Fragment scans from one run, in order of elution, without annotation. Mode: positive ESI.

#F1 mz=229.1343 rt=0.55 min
strong (>30%): 142.0854
medium (5-30%): 124.0749 143.0891 170.0807

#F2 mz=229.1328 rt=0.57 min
strong (>30%): 142.0856
medium (5-30%): 124.0758 143.0871 170.0804
weak (<5%): 114.0547

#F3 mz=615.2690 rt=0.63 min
strong (>30%): 237.0669 309.1046 327.1110 345.1184 363.1323 489.1948
medium (5-30%): 183.0320 201.0393 202.0417 219.0518 220.0537 256.0456 258.0875 327.0802 339.1329 361.9881 364.1315 365.1532 373.1271 381.1415 411.1374 491.2176

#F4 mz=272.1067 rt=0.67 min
strong (>30%): 81.0711 84.0453 109.0643 114.0490 127.0385 128.0785 133.0751 143.0710 150.0484 159.0919 163.0708 164.0955 189.1005 195.0692 202.0400 206.0642 219.1127 220.0543 235.1084 241.0357 244.1058 255.1334

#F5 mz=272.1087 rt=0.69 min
strong (>30%): 177.0961 253.1089 272.1066
medium (5-30%): 116.0654 126.0640 127.0775 128.0465 128.0874 131.0635 135.0885 147.0894 170.0847 183.0067 197.0926 199.0868 211.0509 219.1136 220.0507 224.0749 238.0608 243.1414 244.0116

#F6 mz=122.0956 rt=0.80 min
strong (>30%): 122.0933
medium (5-30%): 75.0081 93.0705 103.0333 104.0623

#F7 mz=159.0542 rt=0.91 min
strong (>30%): 100.0755
medium (5-30%): 97.0057 97.9656 106.9909 112.0735 114.9717 125.0037 128.9496 131.9737 135.9347 139.0402

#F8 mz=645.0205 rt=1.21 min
strong (>30%): 136.0610 199.0050 224.9208 250.0573 348.0019 350.0340 378.9427 393.9439 401.9471 418.5022 440.2657 441.2419 459.0594 481.2432 485.4386 643.2341 643.3224 645.0121
medium (5-30%): 203.0935 247.9977 494.9370 520.6721

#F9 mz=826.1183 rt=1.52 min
strong (>30%): 205.0945 622.0308
medium (5-30%): 134.1481 170.0667 188.0694 234.9853 267.0617 416.9495 461.5530 462.9447 513.9935 530.0350 540.0115 555.0096 582.0405 583.0267 623.0284 627.1432 642.0911 653.4718 705.5619 744.0999

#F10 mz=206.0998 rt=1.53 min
strong (>30%): 146.0588 188.0701
medium (5-30%): 118.0634 144.0797 159.0914 189.0729
weak (<5%): 82.0645 132.0815 145.0831 147.0608 160.0910 206.1019

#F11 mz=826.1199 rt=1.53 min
strong (>30%): 622.0271
medium (5-30%): 188.0692 189.0746 200.9773 204.1724 205.0966 245.9812 286.0551 323.0756 361.0775 370.2072 405.1198 468.0195 494.5679 562.0645 569.9244 604.0356 622.3165 623.0275 634.1133 719.9072 757.1152

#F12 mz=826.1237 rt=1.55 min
strong (>30%): 622.0247
medium (5-30%): 188.0722 189.0698 197.0152 205.0948 209.9484 292.9240 351.9700 358.1016 370.0950 387.0878 393.9640 394.8994 412.9949 427.9931 469.8947 535.2589 540.0024 557.8544 560.9698 588.9341 623.0238

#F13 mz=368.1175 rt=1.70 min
strong (>30%): 252.0719
medium (5-30%): 96.0437 121.1118 133.0129 136.0742 148.1134 156.0753 162.0720 170.0577 171.0780 185.1228 191.0719 192.0868 193.0351 235.0755 256.0067 315.0529 318.8588 340.1406 366.1257 366.1723 368.1197

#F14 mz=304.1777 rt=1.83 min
strong (>30%): 245.1298 304.1736
medium (5-30%): 103.0913 129.1049 129.9884 130.0641 132.0433 153.0679 172.0957 174.0577 181.0449 185.1635 201.1024 216.1582 217.1375 243.1160 243.8997 244.1416 246.1295 269.1412 278.1077 287.1411

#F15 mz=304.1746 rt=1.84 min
strong (>30%): 245.1292 304.1765
medium (5-30%): 84.0737 130.0807 140.0649 142.0849 169.9920 175.0820 182.0570 187.1078 200.0985 217.1335 234.9941 264.1415 297.9086 302.1112 302.2033
weak (<5%): 115.0881 159.1089 217.0635 217.1599 259.1634

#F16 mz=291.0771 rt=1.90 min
strong (>30%): 289.0878
medium (5-30%): 132.9617 147.0443 150.0783 163.0588 175.0786 177.0475 180.0742 189.1013 203.0194 227.1050 227.1969 231.0810 236.0941 237.1096 239.0280 247.0451 251.0792 260.0341 265.0681 268.8743 271.1150

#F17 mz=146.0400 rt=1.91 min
strong (>30%): 146.0426
medium (5-30%): 74.9761 77.0595 100.0287 100.9915 112.1100 113.0359 124.1034 126.0383 128.9542 133.0158

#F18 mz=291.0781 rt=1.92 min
strong (>30%): 289.0866 291.0815
medium (5-30%): 80.0504 81.0332 84.0792 124.0382 127.0379 135.0857 150.9605 159.0973 168.0656 177.0381 198.1482 210.0969 220.0206 221.0694 231.0692 243.1152 249.0457 265.0964 272.0735 289.1382

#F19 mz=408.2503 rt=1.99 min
strong (>30%): 408.2496
medium (5-30%): 84.0824 110.0703 132.0785 135.0652 149.1815 156.0768 201.0266 202.1275 213.1230 241.0527 261.0000 284.1468 292.9486 348.1657 368.1450 373.2094 390.1606 390.2405 391.2430 392.2491 406.2347

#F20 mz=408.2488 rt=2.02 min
strong (>30%): 156.0746 408.2477
medium (5-30%): 89.0627 110.0706 116.0712 157.1155 161.0923 200.1237 202.0526 214.0779 232.0804 278.0863 323.2105 343.2467 356.6720 372.2288 373.2078 390.2424 391.2649 401.6653 406.1084 406.1862

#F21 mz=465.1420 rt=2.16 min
strong (>30%): 150.9727 162.0878 198.0620 213.0191 214.0272 227.2010 261.0385 283.1663 325.1837 326.1670 331.1201 341.9214 344.1351 390.2655 430.1330 463.1264 463.2300
medium (5-30%): 198.1120 226.0882 281.0737 299.1247 389.2387

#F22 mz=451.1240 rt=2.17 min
strong (>30%): 451.1216
medium (5-30%): 96.0470 122.0589 124.0714 136.0733 138.9926 184.0454 184.0757 199.0502 223.0684 264.0851 284.1563 295.0938 295.1579 301.1156 326.0497 331.1786 336.1028 353.1861 371.1675 401.1715 432.1939

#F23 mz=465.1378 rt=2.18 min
strong (>30%): 465.1370
medium (5-30%): 110.9796 123.0396 131.0291 137.0644 147.0828 162.0710 177.0848 179.0703 188.0521 232.0615 238.0679 241.1316 257.1957 272.1475 302.9906 320.1667 323.0722 446.1674 449.7061 455.6567 463.2212

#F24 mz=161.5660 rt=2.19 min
strong (>30%): 126.0432 139.0515 148.0560
medium (5-30%): 87.0199 97.0707 100.9898 104.0313 113.0361 114.0407 118.9984 122.0434 125.0388 135.0488 137.0124 140.0545 142.9941 145.0145 146.0210
weak (<5%): 85.0447 131.0014 144.0425 155.0225

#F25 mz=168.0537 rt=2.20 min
strong (>30%): 126.0408 168.0547
medium (5-30%): 84.9599 85.9652 113.0349 116.9615 122.0880 139.0525 143.9606 145.0369 146.0389 147.0417 148.0568 150.0738 160.9842
weak (<5%): 98.0592 132.9601 135.0686 142.0317 145.9923 149.0114 163.0288

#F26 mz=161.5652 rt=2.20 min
strong (>30%): 126.0434 139.0516 148.0565
medium (5-30%): 91.0208 100.0293 100.9917 104.0306 113.0336 117.0372 119.0011 124.9955 135.0482 136.0497 141.0492 144.0698 145.0178 147.0462 150.0578 157.0122
weak (<5%): 143.0067 143.9922

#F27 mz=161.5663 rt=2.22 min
strong (>30%): 126.0411 139.0510 148.0569
medium (5-30%): 97.0959 100.0288 113.0369 117.0710 118.9995 130.0437 135.0441 145.0175

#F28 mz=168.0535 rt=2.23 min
strong (>30%): 168.0541
medium (5-30%): 91.0222 126.0440 135.0494 139.0019 139.0504 148.0556
weak (<5%): 91.0564 117.0359 121.0698 122.0364 124.9886 125.0070 128.9767 142.0379 144.9563 146.0366 155.0445 158.9995 159.0446 161.0109 165.9876

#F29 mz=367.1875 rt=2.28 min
strong (>30%): 347.1629 365.1763 367.1852
medium (5-30%): 113.0922 145.0171 162.0290 167.0822 223.1525 256.0943 267.1366 289.1528 317.9547 348.1651 365.0085 365.1010
weak (<5%): 112.0504 132.9975 155.0805 205.1033 272.9106 323.0494 360.1349

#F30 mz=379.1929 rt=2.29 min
strong (>30%): 379.1955
medium (5-30%): 136.0756 138.0581 142.0508 158.0888 195.0202 219.1151 231.1018 233.0572 279.1328 299.1028 305.1442 313.1593 317.1371 331.9634 335.0475 338.0953 360.1859 361.1437 377.0735 377.1346 377.1721

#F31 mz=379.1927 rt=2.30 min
strong (>30%): 379.1924
medium (5-30%): 100.0752 215.1538 216.0835 231.0927 235.0475 251.0524 260.0638 281.1519 313.0567 324.0091 338.1678 341.0344 349.1350 359.0632 360.1338 361.0795 361.1376 361.1553 377.0840 377.1470 377.1675

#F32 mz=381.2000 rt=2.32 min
strong (>30%): 381.2029
medium (5-30%): 135.0925 171.0734 181.0963 182.1043 283.0891 379.1366 379.1899
weak (<5%): 117.0714 166.1098 168.0904 170.0486 238.1136 281.1490 288.0685 297.3583 303.1312 309.1233 309.1775 318.1788 345.1020 363.1060

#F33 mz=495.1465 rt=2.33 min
strong (>30%): 495.1491
weak (<5%): 129.0705 173.0983 181.0956 185.0832 186.0839 219.1459 241.0977 251.0898 298.0762 332.1730 344.0872 366.1293 375.2014 376.1886 439.4429 451.0717 492.2367 493.1244 493.1689 493.2166 493.2544

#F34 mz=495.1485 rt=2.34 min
strong (>30%): 495.1494
medium (5-30%): 375.1972 493.1760
weak (<5%): 140.0701 210.0831 213.1274 216.0904 237.1234 243.1065 255.1275 258.0346 334.0272 366.2308 379.1358 387.0811 416.2005 477.2009 491.9186 492.1956 492.2331 492.3298 493.2367

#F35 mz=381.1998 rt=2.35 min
strong (>30%): 381.1992
medium (5-30%): 121.0268 281.1508 379.1407
weak (<5%): 99.0410 122.0545 133.0980 140.0773 142.0815 151.0749 173.0847 175.1220 181.0962 188.1264 216.0029 218.0662 250.0879 254.0995 267.1319 317.1900 321.2019 323.1998

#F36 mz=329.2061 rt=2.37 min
strong (>30%): 89.0594 133.0851 177.1111 327.2004
medium (5-30%): 90.0629 134.0881 178.1158 221.1379 239.1473 283.1744 329.2061
weak (<5%): 87.0440 195.1226 284.1743

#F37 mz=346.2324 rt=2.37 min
strong (>30%): 89.0595 133.0849 327.2001
medium (5-30%): 177.1109 183.0776 328.2034 329.2059 344.2252
weak (<5%): 134.0875 178.1159 221.1392 239.1477 283.1726

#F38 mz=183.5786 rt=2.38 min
strong (>30%): 161.0636
medium (5-30%): 100.9907 126.0435 139.0527 145.0177 148.0542 163.0260 181.0412
weak (<5%): 113.9630 114.9707 126.0988 133.0571 135.0438 141.9560 142.9997 154.0431 158.9305 159.9691 161.1639 162.0670 166.0959 174.0706

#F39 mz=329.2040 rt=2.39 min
strong (>30%): 89.0593 133.0852 177.1110 327.1999
medium (5-30%): 90.0632 134.0884 178.1143 221.1360 239.1479 283.1732
weak (<5%): 284.1764 329.2081

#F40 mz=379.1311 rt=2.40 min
strong (>30%): 377.1405 379.1298
medium (5-30%): 277.0926 319.1350
weak (<5%): 129.0647 156.9565 177.0421 188.0741 190.0517 203.0614 207.0573 227.1993 230.0593 232.0966 233.0713 249.0375 251.0781 303.1238 321.1189 337.1003 349.3110 377.0865

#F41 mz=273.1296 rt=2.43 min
strong (>30%): 273.1290
medium (5-30%): 117.0684
weak (<5%): 85.0307 93.0158 121.0250 128.1024 147.0410 159.1128 160.1098 165.0597 166.0606 167.0760 179.0654 189.0965 198.1020 209.0959 211.0977 220.1381 250.0722 257.1039 262.0696 264.0651

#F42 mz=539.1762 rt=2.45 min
strong (>30%): 539.1761
medium (5-30%): 239.0876 419.2234 537.2127
weak (<5%): 151.9916 153.0916 195.0579 222.0592 225.1241 232.8956 243.1172 247.0905 340.1042 345.0025 362.1238 375.2112 411.6517 428.1014 428.2307 438.2350 441.1754 451.1327

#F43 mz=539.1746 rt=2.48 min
strong (>30%): 539.1768
medium (5-30%): 180.0635 251.1272 536.2273 537.2063 537.2631
weak (<5%): 194.0865 229.0806 239.0876 283.1452 299.1363 302.0589 304.0538 346.0960 349.2018 355.2116 385.1236 419.2265 439.2233 477.1363 521.2041 537.3080

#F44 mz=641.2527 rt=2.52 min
strong (>30%): 371.2265
medium (5-30%): 89.0600 133.0853 156.0104 177.1103 271.0314 372.2306
weak (<5%): 134.0874 221.1368 327.2010 373.2315

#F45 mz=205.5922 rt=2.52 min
strong (>30%): 161.0630 183.0769
medium (5-30%): 139.0509 145.0154 148.0550 163.0259 181.0365 189.0439
weak (<5%): 119.0002 123.9935 140.0516 152.0565 160.0570 161.0145 162.0667 174.0710 183.0368 184.0428 184.0813 190.0448 196.0829 203.9750

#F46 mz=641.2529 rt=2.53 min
strong (>30%): 371.2267
medium (5-30%): 89.0589 133.0855 156.0103 177.1108 271.0316 372.2309
weak (<5%): 134.0865 221.1400 327.2007

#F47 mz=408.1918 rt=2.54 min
strong (>30%): 349.1825 408.1913
medium (5-30%): 350.1872

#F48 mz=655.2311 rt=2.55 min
strong (>30%): 385.2074
medium (5-30%): 89.0601 103.0365 133.0864 156.0098 175.0864 177.1131 221.1403 271.0323 367.1989 386.1998 653.2702
weak (<5%): 158.0052 173.1068 191.0889 238.0868 247.0076 313.0058 334.0722 336.0420 403.1999 653.2247

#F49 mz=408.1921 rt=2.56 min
strong (>30%): 349.1827 408.1913
medium (5-30%): 350.1832
weak (<5%): 351.1910

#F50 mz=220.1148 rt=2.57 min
strong (>30%): 107.0479 147.0431 197.1113
medium (5-30%): 84.0818 119.0488 137.0895 150.0924 159.0779 179.0203 189.0987 197.0559 197.2337 203.0811 220.1123
weak (<5%): 124.0610 155.0515 164.1052 180.0744 188.9890 192.0559 199.0699 204.1009

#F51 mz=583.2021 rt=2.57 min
strong (>30%): 583.2022
medium (5-30%): 227.0940 381.0205 463.2508 464.2582 483.2781 580.2086 581.2089
weak (<5%): 117.0676 187.1038 260.1487 278.1048 299.1037 317.0292 357.1002 394.6857 395.6529 440.1559 478.0375 481.2630 483.5302 495.1397

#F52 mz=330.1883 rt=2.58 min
strong (>30%): 330.1919
medium (5-30%): 85.0283 95.0526 102.0868 107.0706 123.0799 136.0777 143.1168 147.1043 151.0735 155.0110 169.0888 170.0860 179.0891 183.1094 207.0623 211.1462 271.1227 285.1822 312.0828 315.1187 328.1553

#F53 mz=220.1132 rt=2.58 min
strong (>30%): 147.0432 197.1113
medium (5-30%): 84.0818 107.0500 119.0473 137.0821 144.0563 147.0819 155.0619 159.0765 181.0665 197.1688 220.1129
weak (<5%): 99.0646 145.0662 147.0157 152.0669 155.0335 168.0087 182.0644 198.2103 204.0972

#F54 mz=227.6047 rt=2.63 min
strong (>30%): 161.0640 183.0769 205.0902 207.0536
medium (5-30%): 119.0018 139.0512 145.0175 148.0555 163.0263 174.0707 181.0372 184.0769 189.0431 218.0965 225.0634
weak (<5%): 85.8633 124.9907 135.0496 160.0575 163.0623 188.9998 206.0942

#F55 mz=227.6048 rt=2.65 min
strong (>30%): 161.0643 183.0775 205.0888 207.0537
medium (5-30%): 100.9891 131.0863 139.0522 145.0156 152.0582 162.0650 163.0256 174.0725 181.0368 189.0444 195.0527 196.0830 210.1112
weak (<5%): 150.0552 193.9266 205.0473 208.0631 223.0476

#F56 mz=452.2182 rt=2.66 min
strong (>30%): 393.2083 452.2179
medium (5-30%): 394.2124

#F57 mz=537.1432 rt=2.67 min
strong (>30%): 205.0164 223.0267 241.0377 371.0802 389.0902
medium (5-30%): 187.0052 224.0317 242.0437 259.0460 372.0799 390.0934
weak (<5%): 137.0580 163.0748 206.0136 243.0372 391.0982

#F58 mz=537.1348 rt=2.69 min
strong (>30%): 205.0171 223.0278 241.0375 371.0799 389.0904
medium (5-30%): 187.0059 188.0081 224.0328 241.0058 242.0419 259.0498 372.0744 390.0950
weak (<5%): 147.0438 163.0709 206.0165 246.0443 260.0559 267.1095 311.1507 391.0971 535.1777

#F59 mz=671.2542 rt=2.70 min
strong (>30%): 669.3231 671.2554
medium (5-30%): 156.0877 162.0092 166.9512 171.1095 177.0553 199.1045 205.0421 226.1529 256.0249 353.0794 355.1385 507.2849 551.3122 552.3059 569.3062 571.3193 587.1052 653.3135 655.2812 669.2471

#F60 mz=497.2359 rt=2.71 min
strong (>30%): 495.2401 497.2350
weak (<5%): 137.0595 451.2091

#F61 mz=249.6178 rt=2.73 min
strong (>30%): 161.0640 205.0895 207.0536 227.1035
medium (5-30%): 89.0613 139.0574 145.0179 163.0275 174.0734 181.0388 183.0765 189.0421 196.0822 208.0555 218.0970 225.0607 233.0689
weak (<5%): 184.0805 205.0414 206.0964 228.1047

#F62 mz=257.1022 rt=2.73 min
strong (>30%): 257.1028
medium (5-30%): 147.0366 152.9827 159.0491 160.0447 179.0008 182.0574 204.0712 205.0116 205.0896 223.0230 235.0869 249.0418
weak (<5%): 111.0107 125.0385 138.0345 183.0610 226.0314 226.0832 227.1155 228.0855 230.1820

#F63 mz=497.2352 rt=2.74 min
strong (>30%): 495.2404 497.2370
medium (5-30%): 437.2365
weak (<5%): 438.2371 495.1548

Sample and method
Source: Homo sapiens
MS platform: maXis
Study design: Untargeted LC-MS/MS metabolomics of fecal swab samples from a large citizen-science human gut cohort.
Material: feces
Extract: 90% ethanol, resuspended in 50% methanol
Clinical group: unhealthy (not otherwise specified)
Title: AmericanGut3K dataset
Keywords: Fecal
MassIVE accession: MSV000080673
